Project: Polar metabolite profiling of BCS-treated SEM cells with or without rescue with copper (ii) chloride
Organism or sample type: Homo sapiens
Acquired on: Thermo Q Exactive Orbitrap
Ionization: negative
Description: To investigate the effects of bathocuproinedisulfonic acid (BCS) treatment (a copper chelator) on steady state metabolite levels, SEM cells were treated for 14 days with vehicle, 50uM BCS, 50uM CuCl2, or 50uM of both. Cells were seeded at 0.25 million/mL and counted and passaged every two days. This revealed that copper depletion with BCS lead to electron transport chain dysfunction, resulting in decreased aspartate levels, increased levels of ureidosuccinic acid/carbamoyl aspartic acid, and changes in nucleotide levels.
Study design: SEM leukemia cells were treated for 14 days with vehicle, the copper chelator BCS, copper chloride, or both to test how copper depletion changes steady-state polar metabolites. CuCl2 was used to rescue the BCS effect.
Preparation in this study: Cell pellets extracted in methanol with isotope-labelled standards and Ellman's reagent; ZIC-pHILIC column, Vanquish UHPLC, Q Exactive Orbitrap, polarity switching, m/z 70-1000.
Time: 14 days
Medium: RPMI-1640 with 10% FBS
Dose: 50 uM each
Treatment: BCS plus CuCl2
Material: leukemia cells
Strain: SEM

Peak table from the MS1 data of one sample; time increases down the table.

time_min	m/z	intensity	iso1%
2.01	327.218	3.9e5	12
2.01	551.191	2.4e5	-
2.01	616.474	2.1e5	-
2.01	209.155	1.9e5	-
2.01	281.139	1.7e5	-
2.01	295.155	1.6e5	-
2.01	303.161	1.6e5	-
2.01	281.176	1.6e5	-
2.01	358.138	1.4e5	-
2.01	288.994	1.3e5	-
2.01	321.171	1.3e5	-
2.01	93.001	1.3e5	-
2.01	255.124	1.3e5	-
2.01	309.135	1.2e5	-
2.01	334.980	1.2e5	-
2.01	239.165	1.2e5	-
2.01	263.129	1.1e5	-
2.01	305.213	1.0e5	-
2.01	264.061	9.9e4	-
2.03	299.166	2.4e5	-
2.03	515.991	1.8e5	-
2.03	640.905	1.5e5	-
2.03	481.313	1.1e5	-
2.03	349.167	1.1e5	-
2.03	498.289	4.3e5	32
2.03	355.119	4.3e5	-
2.03	317.213	4.1e5	36
2.03	226.181	3.8e5	-
2.03	376.973	3.7e5	24
2.03	262.064	3.4e5	-
2.03	765.574	2.3e5	-
2.03	751.555	2.3e5	-
2.03	337.202	2.0e5	-
2.03	874.624	1.8e5	-
2.03	332.195	1.6e5	-
2.03	485.085	1.6e5	-
2.03	345.172	1.5e5	-
2.03	313.145	1.3e5	-
2.03	305.140	1.2e5	-
2.03	337.109	1.2e5	-
